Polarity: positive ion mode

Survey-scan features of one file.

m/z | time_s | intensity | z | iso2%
225.003 | 917 | 1.8e1 | - | -
140.998 | 917 | 1.0e2 | - | -
610.629 | 917 | 7.2e1 | - | -
480.468 | 917 | 5.4e1 | - | -
490.446 | 917 | 2.9e1 | - | -
100.951 | 917 | 2.3e1 | - | -
588.553 | 918 | 7.9e1 | - | -
145.959 | 918 | 5.9e1 | - | -
567.578 | 918 | 5.3e1 | - | -
466.432 | 918 | 4.2e1 | - | -
178.991 | 918 | 1.7e1 | - | -
548.519 | 918 | 1.2e2 | - | -
508.496 | 918 | 9.8e1 | - | -
582.591 | 918 | 8.3e1 | - | -
648.647 | 918 | 8.2e1 | - | -
676.671 | 918 | 5.1e1 | - | -
644.608 | 918 | 4.7e1 | - | -
595.611 | 918 | 4.4e1 | - | -
661.651 | 918 | 2.9e1 | - | -
615.245 | 918 | 1.5e1 | - | -
540.551 | 919 | 1.0e2 | - | -
651.660 | 919 | 4.0e1 | - | -
619.604 | 919 | 3.9e1 | - | -
113.019 | 919 | 1.0e2 | - | -
565.559 | 919 | 7.2e1 | - | -
577.566 | 919 | 6.6e1 | - | -
156.996 | 919 | 1.6e1 | - | -
618.609 | 920 | 9.4e1 | - | -
223.992 | 920 | 8.0e1 | - | -
636.660 | 920 | 7.6e1 | - | -
186.985 | 920 | 6.8e1 | - | -
498.514 | 920 | 5.7e1 | - | -
527.528 | 920 | 4.1e1 | - | -
528.546 | 920 | 3.7e1 | - | -
306.894 | 920 | 1.5e1 | - | -
554.576 | 920 | 1.0e2 | - | -
594.601 | 920 | 9.1e1 | - | -
624.638 | 920 | 6.8e1 | - | -
690.689 | 920 | 4.6e1 | - | -
656.593 | 920 | 3.9e1 | - | -
117.955 | 920 | 1.5e1 | - | -
620.614 | 921 | 9.2e1 | - | -
702.697 | 921 | 4.9e1 | - | -
555.570 | 921 | 4.4e1 | - | -
586.557 | 921 | 6.1e1 | - | -
633.623 | 921 | 5.6e1 | - | -
611.637 | 921 | 3.8e1 | - | -
698.666 | 921 | 3.5e1 | - | -
716.706 | 921 | 2.7e1 | - | -
147.942 | 921 | 2.0e1 | - | -
182.968 | 922 | 1.1e2 | - | -
606.602 | 922 | 1.0e2 | - | -
546.506 | 922 | 8.5e1 | 1 | -
100.013 | 922 | 7.4e1 | - | -
635.630 | 922 | 5.8e1 | - | -
664.692 | 922 | 5.6e1 | - | -
101.008 | 922 | 3.7e1 | - | -
100.957 | 922 | 1.8e1 | - | -
613.666 | 922 | 1.6e1 | - | -
520.490 | 922 | 9.4e1 | - | -
596.606 | 922 | 8.6e1 | - | -
744.744 | 922 | 2.6e1 | - | -
568.593 | 923 | 8.3e1 | - | -
537.525 | 923 | 7.1e1 | - | -
482.479 | 923 | 6.9e1 | - | -
165.995 | 923 | 5.0e1 | - | -
454.438 | 923 | 2.4e1 | - | -
580.587 | 923 | 1.1e2 | - | -
594.592 | 923 | 1.1e2 | - | -
568.585 | 923 | 9.6e1 | - | -
662.665 | 923 | 8.1e1 | - | -
678.701 | 923 | 5.9e1 | - | -
146.985 | 923 | 4.2e1 | - | -
545.488 | 923 | 2.7e1 | - | -
530.534 | 923 | 2.2e1 | - | -
540.555 | 924 | 1.1e2 | - | -
508.489 | 924 | 9.5e1 | - | -
582.585 | 924 | 8.4e1 | - | -
539.538 | 924 | 8.3e1 | - | -
567.568 | 924 | 7.1e1 | - | -
572.528 | 924 | 6.6e1 | - | -
553.555 | 924 | 6.5e1 | - | -
570.499 | 924 | 4.1e1 | - | -
115.968 | 924 | 4.3e1 | - | -
103.959 | 924 | 2.0e1 | - | -
703.691 | 924 | 1.6e1 | - | -
102.509 | 924 | 1.3e1 | - | -
574.533 | 925 | 1.1e2 | - | -
532.503 | 925 | 6.6e1 | - | -
497.499 | 925 | 4.5e1 | - | -
138.979 | 925 | 3.6e1 | - | -
560.525 | 925 | 1.1e2 | - | -
602.569 | 925 | 1.0e2 | - | -
596.620 | 925 | 8.1e1 | - | -
660.650 | 925 | 6.6e1 | - | -
625.647 | 925 | 4.8e1 | - | -
509.494 | 925 | 4.4e1 | - | -
468.465 | 925 | 4.3e1 | - | -
521.490 | 925 | 3.7e1 | - | -
543.501 | 925 | 2.8e1 | - | -
676.679 | 926 | 6.6e1 | - | -
447.257 | 926 | 6.6e1 | - | -
518.483 | 926 | 5.9e1 | - | -
506.261 | 926 | 5.0e1 | - | -
654.611 | 926 | 3.1e1 | - | -
534.509 | 926 | 1.2e2 | - | -
622.628 | 926 | 1.1e2 | - | -
113.015 | 926 | 8.2e1 | - | -
144.983 | 926 | 6.6e1 | - | -
691.704 | 926 | 3.6e1 | - | -
573.522 | 926 | 2.8e1 | - | -
734.756 | 926 | 2.1e1 | - | -
546.497 | 927 | 7.2e1 | - | -
628.579 | 927 | 5.9e1 | - | -
673.639 | 927 | 2.9e1 | - | -
141.983 | 927 | 9.7e1 | - | -
563.544 | 927 | 5.9e1 | - | -
559.536 | 927 | 3.1e1 | - | -
681.673 | 927 | 2.8e1 | - | -
733.746 | 927 | 1.7e1 | - | -
178.993 | 927 | 1.5e1 | - | -
546.514 | 928 | 8.2e1 | - | -
569.590 | 928 | 4.7e1 | - | -
684.650 | 928 | 4.2e1 | - | -
689.681 | 928 | 3.3e1 | - | -
727.709 | 928 | 2.1e1 | - | -
605.584 | 928 | 6.1e1 | - | -
617.594 | 928 | 5.2e1 | - | -
603.563 | 928 | 4.9e1 | - | -
530.479 | 928 | 3.2e1 | - | -
719.750 | 928 | 2.3e1 | - | -
650.668 | 929 | 8.3e1 | - | -
568.565 | 929 | 8.2e1 | - | -
482.473 | 929 | 7.3e1 | - | -
609.621 | 929 | 6.4e1 | - | -
581.578 | 929 | 6.1e1 | - | -
623.616 | 929 | 5.8e1 | - | -
226.956 | 929 | 3.6e1 | - | -
137.966 | 929 | 2.1e1 | - | -
567.574 | 930 | 7.4e1 | - | -
656.620 | 930 | 6.6e1 | - | -
518.469 | 930 | 5.3e1 | - | -
101.011 | 930 | 3.7e1 | - | -
146.988 | 930 | 3.0e1 | - | -
726.660 | 930 | 2.4e1 | - | -
595.232 | 930 | 2.2e1 | - | -
141.986 | 930 | 1.0e2 | - | -
674.646 | 930 | 7.1e1 | - | -
532.490 | 930 | 6.2e1 | - | -
572.516 | 930 | 5.4e1 | - | -
573.537 | 930 | 3.7e1 | - | -
748.759 | 930 | 3.2e1 | - | -
734.721 | 930 | 2.1e1 | - | -
632.619 | 931 | 9.3e1 | - | -
468.458 | 931 | 3.6e1 | - | -
485.501 | 931 | 2.2e1 | - | -
634.638 | 931 | 1.1e2 | - | -
610.621 | 931 | 1.0e2 | - | -
565.561 | 932 | 8.7e1 | - | -
101.072 | 932 | 8.3e1 | - | -
658.633 | 932 | 7.5e1 | 1 | -
647.646 | 932 | 4.8e1 | - | -
479.435 | 932 | 1.3e1 | - | -
526.532 | 932 | 1.1e2 | - | -
602.569 | 932 | 1.0e2 | - | -
465.264 | 932 | 7.1e1 | - | -
710.643 | 932 | 2.0e1 | - | -
602.559 | 933 | 9.9e1 | - | -
596.614 | 933 | 9.6e1 | - | -
621.630 | 933 | 6.6e1 | - | -
537.512 | 933 | 6.3e1 | - | -
113.515 | 933 | 1.1e1 | - | -
579.576 | 933 | 9.0e1 | - | -
520.492 | 933 | 7.9e1 | - | -
605.596 | 933 | 7.6e1 | - | -
672.651 | 933 | 6.2e1 | - | -
145.961 | 933 | 5.7e1 | - | -
657.607 | 933 | 3.8e1 | - | -
519.490 | 933 | 2.7e1 | - | -
110.014 | 933 | 1.9e1 | - | -
593.593 | 934 | 7.2e1 | - | -
525.519 | 934 | 6.4e1 | - | -
690.699 | 934 | 6.3e1 | - | -
138.976 | 934 | 2.5e1 | - | -
699.622 | 934 | 2.0e1 | - | -
582.598 | 934 | 1.0e2 | - | -
508.492 | 934 | 9.5e1 | - | -
647.634 | 934 | 4.9e1 | - | -
509.488 | 934 | 4.7e1 | - | -
495.474 | 934 | 3.7e1 | - | -
629.598 | 934 | 3.6e1 | - | -
691.690 | 934 | 3.5e1 | - | -
496.494 | 935 | 8.3e1 | - | -
596.609 | 935 | 9.9e1 | - | -
621.617 | 935 | 7.5e1 | - | -
484.481 | 935 | 6.2e1 | - | -
663.664 | 935 | 5.4e1 | - | -
635.635 | 935 | 5.3e1 | - | -
527.528 | 935 | 3.6e1 | - | -
748.730 | 935 | 1.9e1 | - | -
506.265 | 936 | 7.9e1 | - | -
652.663 | 936 | 7.2e1 | - | -
612.622 | 936 | 5.8e1 | - | -
611.641 | 936 | 5.0e1 | - | -
454.437 | 936 | 2.4e1 | - | -
638.636 | 936 | 8.0e1 | - | -
532.487 | 936 | 7.1e1 | - | -
713.674 | 936 | 2.4e1 | - | -
565.549 | 937 | 8.0e1 | - | -
535.518 | 937 | 5.7e1 | - | -
507.491 | 937 | 3.0e1 | - | -
117.963 | 937 | 1.6e1 | - | -
567.569 | 937 | 8.3e1 | - | -
586.544 | 937 | 7.9e1 | - | -
498.506 | 937 | 7.5e1 | - | -
480.452 | 937 | 4.5e1 | - | -
422.292 | 937 | 2.5e1 | - | -
634.621 | 938 | 1.1e2 | - | -
664.671 | 938 | 8.2e1 | - | -
539.546 | 938 | 7.3e1 | - | -
589.561 | 938 | 6.3e1 | - | -
683.600 | 938 | 1.8e1 | - | -
662.658 | 938 | 1.0e2 | - | -
601.561 | 938 | 4.9e1 | - | -
518.473 | 938 | 4.9e1 | - | -
559.494 | 938 | 4.3e1 | - | -
112.521 | 939 | 6.6e1 | - | -
485.498 | 939 | 2.3e1 | - | -
688.678 | 939 | 6.6e1 | - | -
101.009 | 939 | 2.1e1 | - | -
574.548 | 940 | 1.1e2 | - | -
560.524 | 940 | 1.0e2 | - | -
496.483 | 940 | 8.8e1 | - | -
595.600 | 940 | 7.9e1 | - | -
226.959 | 940 | 5.3e1 | - | -
114.016 | 940 | 2.1e1 | - | -
708.784 | 940 | 1.7e1 | - | -
365.117 | 940 | 1.5e1 | - | -
113.016 | 940 | 6.2e1 | - | -
223.993 | 940 | 5.0e1 | - | -
115.970 | 940 | 3.6e1 | - | -
528.252 | 940 | 2.7e1 | - | -
136.023 | 940 | 2.5e1 | - | -
713.651 | 940 | 2.1e1 | - | -
510.499 | 941 | 1.1e2 | - | -
243.893 | 941 | 3.8e1 | - | -
693.686 | 941 | 2.8e1 | - | -
609.621 | 941 | 7.5e1 | - | -
140.997 | 941 | 7.4e1 | - | -
549.521 | 941 | 6.9e1 | - | -
532.494 | 941 | 6.6e1 | - | -
470.471 | 941 | 4.0e1 | - | -
687.639 | 941 | 3.7e1 | - | -
103.957 | 941 | 2.4e1 | - | -
646.635 | 942 | 1.0e2 | - | -
556.475 | 942 | 3.1e1 | - | -
165.990 | 942 | 2.8e1 | - | -
138.981 | 942 | 2.2e1 | - | -
510.506 | 942 | 1.1e2 | - | -
577.558 | 942 | 9.2e1 | - | -
678.682 | 942 | 7.0e1 | - | -
663.661 | 942 | 5.9e1 | - | -
705.712 | 942 | 4.2e1 | - | -
526.535 | 943 | 1.0e2 | - | -
661.660 | 943 | 5.4e1 | - | -
671.621 | 943 | 2.9e1 | - | -
527.240 | 943 | 9.6e1 | - | -
484.484 | 943 | 6.4e1 | - | -
625.634 | 943 | 6.3e1 | - | -
633.617 | 943 | 6.2e1 | - | -
523.500 | 943 | 5.4e1 | - | -
533.495 | 943 | 3.9e1 | - | -
722.713 | 943 | 3.9e1 | - | -
496.491 | 944 | 8.1e1 | - | -
447.262 | 944 | 5.3e1 | - | -
547.510 | 944 | 4.1e1 | - | -
716.697 | 944 | 4.1e1 | - | -
572.527 | 944 | 6.7e1 | - | -
598.522 | 944 | 4.2e1 | - | -
158.967 | 944 | 2.4e1 | - | -
569.581 | 945 | 6.9e1 | - | -
494.480 | 945 | 6.2e1 | - | -
535.507 | 945 | 5.6e1 | - | -
694.597 | 945 | 2.2e1 | - | -
631.609 | 945 | 6.2e1 | - | -
684.649 | 945 | 5.0e1 | - | -
700.661 | 945 | 4.1e1 | - | -
774.730 | 945 | 2.5e1 | - | -
493.471 | 945 | 2.1e1 | - | -
565.554 | 946 | 9.2e1 | - | -
581.582 | 946 | 8.6e1 | - | -
672.641 | 946 | 7.5e1 | - | -
563.535 | 946 | 7.3e1 | - | -
570.582 | 946 | 7.2e1 | - | -
541.562 | 946 | 5.9e1 | - | -
456.443 | 946 | 2.3e1 | - | -
754.730 | 946 | 2.1e1 | - | -
101.012 | 946 | 1.5e1 | - | -
757.724 | 946 | 1.3e1 | - | -
596.612 | 946 | 1.1e2 | - | -
638.644 | 946 | 8.9e1 | - | -
661.638 | 946 | 5.4e1 | - | -
677.685 | 946 | 4.9e1 | - | -
465.273 | 946 | 4.9e1 | - | -
143.966 | 947 | 8.8e1 | - | -
642.598 | 947 | 7.3e1 | - | -
682.664 | 947 | 3.9e1 | - | -
715.699 | 947 | 2.7e1 | - | -
102.083 | 947 | 1.4e1 | - | -
660.646 | 947 | 1.0e2 | - | -
624.632 | 947 | 1.0e2 | - | -
407.344 | 947 | 6.9e1 | - | -
525.516 | 947 | 6.9e1 | - | -
583.588 | 947 | 6.9e1 | - | -
714.685 | 947 | 4.1e1 | - | -
575.389 | 947 | 1.5e1 | - | -
630.602 | 948 | 1.2e2 | - | -
628.593 | 948 | 9.0e1 | - | -
688.674 | 948 | 7.4e1 | - | -
539.530 | 948 | 7.4e1 | - | -
496.481 | 948 | 6.9e1 | - | -
498.498 | 948 | 5.9e1 | - | -
339.355 | 948 | 3.2e1 | - | -
433.226 | 948 | 1.9e1 | - | -
581.589 | 948 | 9.0e1 | - | -
567.565 | 948 | 8.9e1 | - | -
184.993 | 948 | 8.7e1 | - | -
652.671 | 948 | 7.9e1 | - | -
539.188 | 948 | 1.7e1 | - | -
649.646 | 949 | 7.0e1 | - | -
597.597 | 949 | 4.5e1 | - | -
101.508 | 949 | 2.6e1 | - | -
508.495 | 949 | 9.3e1 | - | -
591.568 | 949 | 8.2e1 | - | -
686.663 | 949 | 6.8e1 | - | -
575.531 | 949 | 6.4e1 | - | -
558.516 | 949 | 6.0e1 | - | -
531.475 | 949 | 2.3e1 | - | -
676.681 | 950 | 9.1e1 | - | -
512.522 | 950 | 8.7e1 | - | -
518.482 | 950 | 5.2e1 | - | -
100.962 | 950 | 1.3e1 | - | -
662.666 | 950 | 1.1e2 | - | -
143.963 | 950 | 8.3e1 | - | -
146.982 | 950 | 4.1e1 | - | -
456.460 | 950 | 2.9e1 | - | -
593.587 | 951 | 1.1e2 | - | -
513.517 | 951 | 4.3e1 | - | -
158.972 | 951 | 3.3e1 | - | -
652.661 | 951 | 8.6e1 | - | -
631.609 | 951 | 7.7e1 | - | -
642.608 | 951 | 7.5e1 | - | -
701.688 | 951 | 4.3e1 | - | -
565.552 | 952 | 9.7e1 | - | -
542.566 | 952 | 5.6e1 | - | -
505.462 | 952 | 2.4e1 | - | -
650.661 | 952 | 1.0e2 | - | -
563.534 | 952 | 8.8e1 | - | -
672.656 | 952 | 8.5e1 | - | -
609.609 | 952 | 8.4e1 | - | -
506.471 | 952 | 6.6e1 | - | -
704.700 | 952 | 6.5e1 | - | -
615.567 | 952 | 5.4e1 | - | -
716.699 | 952 | 5.1e1 | - | -
646.635 | 953 | 1.1e2 | - | -
540.546 | 953 | 1.1e2 | - | -
508.490 | 953 | 8.8e1 | - | -
506.480 | 953 | 6.8e1 | - | -
535.509 | 953 | 5.8e1 | - | -
223.995 | 953 | 4.4e1 | - | -
696.630 | 953 | 4.1e1 | - | -
710.693 | 953 | 3.4e1 | - | -
674.672 | 953 | 9.3e1 | - | -
555.564 | 953 | 8.8e1 | - | -
525.514 | 953 | 5.6e1 | - | -
624.651 | 954 | 1.0e2 | - | -
539.532 | 954 | 7.2e1 | - | -
146.987 | 954 | 3.8e1 | - | -
497.496 | 954 | 3.5e1 | - | -
443.335 | 954 | 2.5e1 | - | -
165.988 | 954 | 1.4e1 | - | -
527.240 | 954 | 8.3e1 | - | -
649.652 | 954 | 6.7e1 | - | -
691.675 | 954 | 4.9e1 | - | -
629.587 | 954 | 4.9e1 | - | -
186.982 | 954 | 3.7e1 | - | -
103.957 | 954 | 2.3e1 | - | -
115.974 | 954 | 1.8e1 | - | -
534.505 | 955 | 1.1e2 | - | -
593.578 | 955 | 9.7e1 | - | -
591.572 | 955 | 8.8e1 | - | -
546.509 | 955 | 8.5e1 | - | -
675.671 | 955 | 6.0e1 | - | -
659.626 | 955 | 6.0e1 | - | -
569.594 | 955 | 5.8e1 | - | -
473.224 | 955 | 2.6e1 | - | -
664.663 | 955 | 9.9e1 | - | -
701.674 | 955 | 4.5e1 | - | -
673.645 | 956 | 5.2e1 | - | -
521.480 | 956 | 3.4e1 | - | -
